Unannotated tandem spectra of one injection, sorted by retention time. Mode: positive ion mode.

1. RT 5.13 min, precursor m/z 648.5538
Intense (> 25 %): 355.263 373.273 391.284 648.555 | Moderate (5–25 %): 337.254 613.517 631.530 | Faint (≤ 5 %): 319.244

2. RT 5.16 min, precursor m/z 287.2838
Intense (> 25 %): 203.140 258.264 259.256 287.281 | Moderate (5–25 %): 88.120 106.965 147.120 161.093 227.056 245.151 252.205 270.147 270.178 270.214

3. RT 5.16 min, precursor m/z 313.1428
Intense (> 25 %): 91.056 149.023 | Moderate (5–25 %): 121.034 205.083 | Faint (≤ 5 %): 65.040

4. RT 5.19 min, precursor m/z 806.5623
Intense (> 25 %): 806.562 | Moderate (5–25 %): 184.073 647.505 788.521 | Faint (≤ 5 %): 207.998 339.290 599.498 603.528 621.486 621.541 665.518 745.489 747.468 747.495

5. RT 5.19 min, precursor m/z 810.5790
Intense (> 25 %): 625.510 | Moderate (5–25 %): 184.074 339.291 617.513 623.504 624.505 | Faint (≤ 5 %): 599.508 669.538

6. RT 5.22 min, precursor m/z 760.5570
Intense (> 25 %): 184.073 311.259 313.274 549.488 | Moderate (5–25 %): 285.242 339.290 567.496 575.504 619.471 | Faint (≤ 5 %): 487.289 601.520 742.536

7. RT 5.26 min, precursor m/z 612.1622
Intense (> 25 %): 281.050 297.083 355.071 612.159 | Moderate (5–25 %): 207.030 223.063 299.062 371.097 373.078 595.127 595.153 | Faint (≤ 5 %): 266.996

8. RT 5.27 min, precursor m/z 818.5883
Intense (> 25 %): 818.578 | Moderate (5–25 %): 184.073 219.173 220.177 564.344 565.345 689.401 783.514 784.585 800.579 | Faint (≤ 5 %): 346.176 623.507 633.335 745.459

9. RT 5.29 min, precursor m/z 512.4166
Intense (> 25 %): 327.200 512.417 | Moderate (5–25 %): 89.061 133.088 177.106 215.166 257.213 337.266 435.349 477.397 495.386 | Faint (≤ 5 %): 221.135 239.154 452.395

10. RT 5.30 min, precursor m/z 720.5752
Intense (> 25 %): 463.307 621.346 703.549 720.568 | Moderate (5–25 %): 184.072 307.242 325.252 335.236 353.248 371.259 427.283 445.294 540.494 558.505

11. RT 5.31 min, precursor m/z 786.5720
Intense (> 25 %): 311.258 339.289 575.502 601.509 786.569 | Moderate (5–25 %): 184.073 593.511 600.506 | Faint (≤ 5 %): 313.272 515.320 599.502

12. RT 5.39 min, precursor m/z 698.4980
Intense (> 25 %): 653.439 698.500 | Moderate (5–25 %): 119.085 638.155 | Faint (≤ 5 %): 337.270 413.332 519.358 519.373 521.139 533.387 557.450 594.164 639.443 656.157

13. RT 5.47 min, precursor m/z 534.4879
Intense (> 25 %): 88.114 534.489 | Moderate (5–25 %): 88.077 363.177 397.040 439.124 475.301 517.344 | Faint (≤ 5 %): 427.079 447.379

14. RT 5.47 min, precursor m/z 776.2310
Intense (> 25 %): 355.070 371.101 445.120 776.230 | Moderate (5–25 %): 223.063 266.998 281.051 297.083 341.016 429.089 503.107 519.137 741.193 | Faint (≤ 5 %): 717.445

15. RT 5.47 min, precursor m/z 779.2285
Intense (> 25 %): 779.228 | Moderate (5–25 %): 184.072 355.070 356.066 357.067 358.071 371.098 372.103 373.098 374.101 431.088 432.087 447.120 744.195

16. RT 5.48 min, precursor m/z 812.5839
Intense (> 25 %): 601.519 812.585 | Moderate (5–25 %): 184.072 337.273 339.290 619.527 626.520 627.522 754.537 | Faint (≤ 5 %): 513.307 515.324 625.524 795.546

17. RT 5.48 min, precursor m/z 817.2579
Intense (> 25 %): 817.254 | Moderate (5–25 %): 59.064 219.174 641.508 744.458 800.518 | Faint (≤ 5 %): 179.107 339.292 340.289 363.292 600.506 626.512 759.583 800.563

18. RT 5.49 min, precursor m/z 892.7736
Intense (> 25 %): 165.091 429.372 892.767 | Moderate (5–25 %): 446.400 614.520 615.523 762.574 | Faint (≤ 5 %): 389.308 761.575 874.625 875.555

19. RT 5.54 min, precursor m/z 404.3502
Intense (> 25 %): 131.082 161.132 387.319 387.334 404.349 | Moderate (5–25 %): 88.115 91.053 159.118 173.130 175.160 189.160 257.225 369.257 387.210

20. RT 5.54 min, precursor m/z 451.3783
Intense (> 25 %): 165.091 391.315 409.328 451.379 | Moderate (5–25 %): 151.073 177.090 179.105 205.123 233.158 289.213 307.227 321.244 335.254 373.310

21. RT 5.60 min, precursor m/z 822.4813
Intense (> 25 %): 184.072 822.476 | Moderate (5–25 %): 637.516 | Faint (≤ 5 %): 185.075 496.343 497.353 623.492 627.532 639.493 639.529 681.520 763.494 804.552 804.564

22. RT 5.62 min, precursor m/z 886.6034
Intense (> 25 %): 828.552 886.604 | Moderate (5–25 %): 103.089 184.073 626.515 | Faint (≤ 5 %): 101.070 361.270 625.508 701.541 701.560 754.539 755.552 799.594 804.534

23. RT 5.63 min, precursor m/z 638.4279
Intense (> 25 %): 621.310 | Moderate (5–25 %): 88.112 453.118 509.182 565.243 638.435 | Faint (≤ 5 %): 335.184 509.198 603.536

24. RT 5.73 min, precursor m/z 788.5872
Intense (> 25 %): 730.536 788.592 | Moderate (5–25 %): 184.073 577.518 647.499

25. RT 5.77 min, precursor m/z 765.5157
Intense (> 25 %): 624.497 765.515 | Moderate (5–25 %): 622.490 623.493

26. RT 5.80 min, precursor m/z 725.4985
Intense (> 25 %): 599.502 725.505 | Moderate (5–25 %): 313.275 584.475 | Faint (≤ 5 %): 269.227 421.274

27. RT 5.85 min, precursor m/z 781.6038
Intense (> 25 %): 184.073 185.077 | Moderate (5–25 %): 125.001 779.047

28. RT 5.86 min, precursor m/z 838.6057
Intense (> 25 %): 653.540 780.551 | Moderate (5–25 %): 651.532 652.537 | Faint (≤ 5 %): 184.073

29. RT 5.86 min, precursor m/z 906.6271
Intense (> 25 %): 628.537 629.540 | Moderate (5–25 %): 627.534 889.569 | Faint (≤ 5 %): 341.305 342.309

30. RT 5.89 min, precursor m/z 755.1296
Intense (> 25 %): 184.072 | Moderate (5–25 %): 185.077 | Faint (≤ 5 %): 476.310 730.534 752.487 753.516

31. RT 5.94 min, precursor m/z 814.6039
Intense (> 25 %): 629.541 756.552 | Moderate (5–25 %): 184.073 339.290 603.534 627.533 628.537

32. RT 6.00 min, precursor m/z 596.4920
Intense (> 25 %): 337.273 561.452 596.484 | Moderate (5–25 %): 339.289 | Faint (≤ 5 %): 109.103 311.258

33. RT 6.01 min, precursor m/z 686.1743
Intense (> 25 %): 281.050 355.072 371.100 686.184 | Moderate (5–25 %): 207.030 223.064 267.000 297.081 341.019 373.079 429.087 669.146

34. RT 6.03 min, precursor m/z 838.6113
Intense (> 25 %): 653.547 780.553 | Moderate (5–25 %): 184.073 | Faint (≤ 5 %): 341.306 651.532 652.537

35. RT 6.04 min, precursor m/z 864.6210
Intense (> 25 %): 806.569 864.609 | Moderate (5–25 %): 184.073

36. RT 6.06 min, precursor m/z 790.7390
Intense (> 25 %): 369.352 649.512 | Moderate (5–25 %): 184.073 404.389 648.505 756.551 757.557 782.568 | Faint (≤ 5 %): 647.503

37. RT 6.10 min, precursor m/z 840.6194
Intense (> 25 %): 782.568 | Moderate (5–25 %): 184.073 | Faint (≤ 5 %): 655.558

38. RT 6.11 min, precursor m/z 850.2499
Intense (> 25 %): 355.070 371.100 850.248 | Moderate (5–25 %): 266.999 281.051 341.017 429.088 445.120 503.105 665.547 815.211 | Faint (≤ 5 %): 223.064 297.081 519.137

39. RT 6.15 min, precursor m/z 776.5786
Intense (> 25 %): 635.500 776.575 | Moderate (5–25 %): 184.073

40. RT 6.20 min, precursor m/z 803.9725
Intense (> 25 %): 184.073 782.562 783.567 784.571 | Moderate (5–25 %): 185.078 662.516 | Faint (≤ 5 %): 496.337 592.537 745.470

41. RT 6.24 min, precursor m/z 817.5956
Intense (> 25 %): 184.073 759.573 782.568 783.570 784.572 806.562 817.584 | Moderate (5–25 %): 185.077 632.558 645.487 785.575 807.575 808.575 809.574

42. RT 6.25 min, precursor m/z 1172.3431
Intense (> 25 %): 732.549 780.539 782.573 783.571 804.526 804.559 806.557 | Moderate (5–25 %): 184.073 745.474 756.555 758.559 758.601 780.570 806.608

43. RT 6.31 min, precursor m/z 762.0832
Intense (> 25 %): 184.073 185.076 186.077 | Moderate (5–25 %): 187.081 | Faint (≤ 5 %): 125.001 758.567

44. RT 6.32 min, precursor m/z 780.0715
Intense (> 25 %): 184.073 758.567 759.571 760.575 | Moderate (5–25 %): 185.075 623.498 | Faint (≤ 5 %): 597.484 721.474

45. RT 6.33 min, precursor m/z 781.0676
Intense (> 25 %): 184.073 597.483 721.474 758.565 759.570 760.572 761.577 | Moderate (5–25 %): 185.074 186.078 575.496 598.487 624.497 722.482 762.567

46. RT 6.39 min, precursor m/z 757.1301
Intense (> 25 %): 184.073 | Moderate (5–25 %): 185.076 599.494 740.517

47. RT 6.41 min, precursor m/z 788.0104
Intense (> 25 %): 184.073 185.075 | Moderate (5–25 %): 186.078 647.497 | Faint (≤ 5 %): 125.000 187.080 649.517

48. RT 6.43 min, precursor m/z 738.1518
Intense (> 25 %): 575.499 576.499 599.511 600.507 717.539 718.526 | Moderate (5–25 %): 576.518 577.514 597.478 600.488 600.531 601.495 716.512 717.503

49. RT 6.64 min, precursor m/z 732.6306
Intense (> 25 %): 184.073 | Moderate (5–25 %): 185.076 591.524 714.599 | Faint (≤ 5 %): 125.000

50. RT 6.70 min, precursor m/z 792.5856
Intense (> 25 %): 651.535 792.577 | Moderate (5–25 %): 184.073 | Faint (≤ 5 %): 365.306 734.570

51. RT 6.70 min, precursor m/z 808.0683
Intense (> 25 %): 184.073

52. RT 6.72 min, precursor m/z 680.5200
Intense (> 25 %): 335.257 680.522 | Moderate (5–25 %): 163.150 311.236 337.270 359.255 385.279 645.484 663.473 663.498 | Faint (≤ 5 %): 121.104 131.085 201.166 293.227

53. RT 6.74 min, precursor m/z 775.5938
Intense (> 25 %): 184.072 385.274 386.276 390.273 391.279 634.525 772.586 | Moderate (5–25 %): 185.076 186.077 509.290 757.535 760.581 761.589 773.583

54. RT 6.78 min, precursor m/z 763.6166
Intense (> 25 %): 184.073 185.076 186.078 | Moderate (5–25 %): 187.081 | Faint (≤ 5 %): 125.000 761.152

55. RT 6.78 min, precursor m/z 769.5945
Intense (> 25 %): 184.073 628.538 760.584 761.587 | Moderate (5–25 %): 762.589

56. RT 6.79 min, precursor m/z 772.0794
Intense (> 25 %): 184.073 760.589 761.587 | Moderate (5–25 %): 577.529 578.525 599.504 600.507 723.496 724.496 762.586 762.617 772.075 | Faint (≤ 5 %): 185.076 725.493

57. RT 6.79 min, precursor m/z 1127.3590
Intense (> 25 %): 734.568 760.578 | Moderate (5–25 %): 184.073 735.569 761.579

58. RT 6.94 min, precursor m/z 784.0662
Intense (> 25 %): 184.074 | Faint (≤ 5 %): 185.082

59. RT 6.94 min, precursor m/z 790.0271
Intense (> 25 %): 184.073 185.076 186.078 | Moderate (5–25 %): 125.000 649.524 | Faint (≤ 5 %): 187.081 787.079

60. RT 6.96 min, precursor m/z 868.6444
Intense (> 25 %): 810.599 | Moderate (5–25 %): 184.073

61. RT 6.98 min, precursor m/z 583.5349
Intense (> 25 %): 312.262 548.475 | Moderate (5–25 %): 285.242 286.246 311.258 337.274 338.277 340.293 566.487 | Faint (≤ 5 %): 283.226 339.290

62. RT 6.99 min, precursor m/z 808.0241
Intense (> 25 %): 184.073 786.598 787.601 788.604 | Moderate (5–25 %): 185.075 652.536 749.507 | Faint (≤ 5 %): 604.537 625.514

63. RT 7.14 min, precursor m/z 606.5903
Intense (> 25 %): 313.274 339.289 571.473 | Moderate (5–25 %): 267.213 311.262 336.182 337.276 589.479 | Faint (≤ 5 %): 233.190 280.118 335.168

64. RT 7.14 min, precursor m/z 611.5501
Intense (> 25 %): 339.281 576.496 | Moderate (5–25 %): 311.257 312.260 313.263 314.269 337.273 338.277 340.284 574.491 594.509 | Faint (≤ 5 %): 341.299 575.492

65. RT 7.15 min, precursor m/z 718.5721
Intense (> 25 %): 577.519 718.566 | Moderate (5–25 %): 184.073

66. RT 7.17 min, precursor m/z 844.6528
Intense (> 25 %): 786.600 | Moderate (5–25 %): 184.073 844.649

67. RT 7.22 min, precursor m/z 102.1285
Intense (> 25 %): 60.048 102.130 | Moderate (5–25 %): 58.069 60.085 74.098 | Faint (≤ 5 %): 72.083

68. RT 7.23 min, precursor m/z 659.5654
Intense (> 25 %): 337.274 338.277 339.290 340.293 624.506 642.517 | Moderate (5–25 %): 267.211 268.214 285.221 286.224 359.258 360.260 361.274 362.277

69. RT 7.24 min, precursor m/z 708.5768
Intense (> 25 %): 363.290 691.527 | Moderate (5–25 %): 293.227 311.237 385.273 673.521 | Faint (≤ 5 %): 365.303 387.288

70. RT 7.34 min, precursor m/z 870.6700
Intense (> 25 %): 812.615 | Moderate (5–25 %): 184.074 870.667

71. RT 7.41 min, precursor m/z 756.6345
Intense (> 25 %): 184.073 576.569 615.561 738.620 | Moderate (5–25 %): 264.269 558.559 613.552 614.559 | Faint (≤ 5 %): 236.236 594.587

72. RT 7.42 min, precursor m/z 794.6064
Intense (> 25 %): 653.548 794.598 | Moderate (5–25 %): 184.073

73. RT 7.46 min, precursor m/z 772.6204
Intense (> 25 %): 631.565 | Moderate (5–25 %): 184.074

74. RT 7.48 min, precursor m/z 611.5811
Intense (> 25 %): 311.258 312.262 339.289 340.293 576.504 | Moderate (5–25 %): 594.516 | Faint (≤ 5 %): 575.503

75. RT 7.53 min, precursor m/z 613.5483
Intense (> 25 %): 578.513 613.549 | Moderate (5–25 %): 312.261 313.267 314.274 315.281 316.283 338.277 339.283 340.291 341.296 342.299 576.505 596.523

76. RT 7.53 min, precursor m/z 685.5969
Intense (> 25 %): 339.290 340.294 650.522 668.533 | Moderate (5–25 %): 293.228 294.231 311.238 312.242 385.275 386.278

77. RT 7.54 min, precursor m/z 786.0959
Intense (> 25 %): 184.074

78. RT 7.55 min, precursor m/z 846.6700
Intense (> 25 %): 788.614 | Moderate (5–25 %): 184.073 846.664 | Faint (≤ 5 %): 705.580

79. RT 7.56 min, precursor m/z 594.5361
Intense (> 25 %): 314.278 576.507 | Moderate (5–25 %): 311.257 312.261 313.272 337.274 338.277 339.289 340.293 | Faint (≤ 5 %): 263.239

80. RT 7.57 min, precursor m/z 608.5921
Intense (> 25 %): 337.274 573.486 | Moderate (5–25 %): 311.256 313.271 335.257 339.290 495.276 496.259 496.276 552.331 575.502 591.498 | Faint (≤ 5 %): 341.312 440.200

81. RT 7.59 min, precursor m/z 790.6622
Intense (> 25 %): 184.073 185.076 | Moderate (5–25 %): 125.000 186.078 788.090

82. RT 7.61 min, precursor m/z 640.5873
Intense (> 25 %): 339.280 340.287 341.293 605.532 623.541 | Moderate (5–25 %): 338.277 342.298 343.300 603.522 | Faint (≤ 5 %): 337.274 604.532

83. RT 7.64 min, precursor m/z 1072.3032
Intense (> 25 %): 355.071 1072.310 | Moderate (5–25 %): 281.049 341.019 371.101 429.094 445.126 503.111 1037.248 1037.276 | Faint (≤ 5 %): 221.081 415.029 519.134 577.119

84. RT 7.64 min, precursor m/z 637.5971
Intense (> 25 %): 337.273 338.276 339.289 340.292 602.519 620.530 | Moderate (5–25 %): 263.237 264.241 | Faint (≤ 5 %): 245.226 246.230 265.253 266.257 528.486 601.519

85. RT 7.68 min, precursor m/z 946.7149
Intense (> 25 %): 604.599 928.703 946.723 | Moderate (5–25 %): 184.072 264.269 586.595 622.624 815.629 893.706 | Faint (≤ 5 %): 340.347 766.668 788.605 814.615 928.654

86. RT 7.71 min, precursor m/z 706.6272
Intense (> 25 %): 88.113 565.555 | Moderate (5–25 %): 184.074 671.567 | Faint (≤ 5 %): 88.077 313.273 314.276 315.280 393.303 394.302 689.555

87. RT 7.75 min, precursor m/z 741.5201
Intense (> 25 %): 600.508 | Moderate (5–25 %): 313.269 599.488 599.518 681.468 | Faint (≤ 5 %): 314.281 369.214 577.514 578.519 600.591

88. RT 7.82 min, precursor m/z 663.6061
Intense (> 25 %): 339.289 340.293 363.289 364.293 628.536 646.547 | Moderate (5–25 %): 289.252 290.256 337.274 338.276 366.308 | Faint (≤ 5 %): 271.241 272.245 365.305

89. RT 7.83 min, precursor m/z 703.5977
Intense (> 25 %): 59.064 184.073 | Moderate (5–25 %): 313.272 598.492 686.543 | Faint (≤ 5 %): 379.273 408.319 562.564 686.581

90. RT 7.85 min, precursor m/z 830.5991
Intense (> 25 %): 830.593 | Moderate (5–25 %): 184.073 385.273 446.342 | Faint (≤ 5 %): 197.080 647.490 689.583 767.648 771.491 772.598 785.677 787.553 795.617 813.631

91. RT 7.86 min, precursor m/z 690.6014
Intense (> 25 %): 673.565 690.596 | Moderate (5–25 %): 338.278 339.283 392.323 655.558 | Faint (≤ 5 %): 337.271 340.294 364.290 390.310 391.305 393.327 549.486 575.507

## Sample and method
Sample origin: Mus musculus
Sample: treatment: 5% ethanol diet, 10 days; method: positive mode; material: liver tissue (pooled); genotype: control (shLacz adenovirus)
Study: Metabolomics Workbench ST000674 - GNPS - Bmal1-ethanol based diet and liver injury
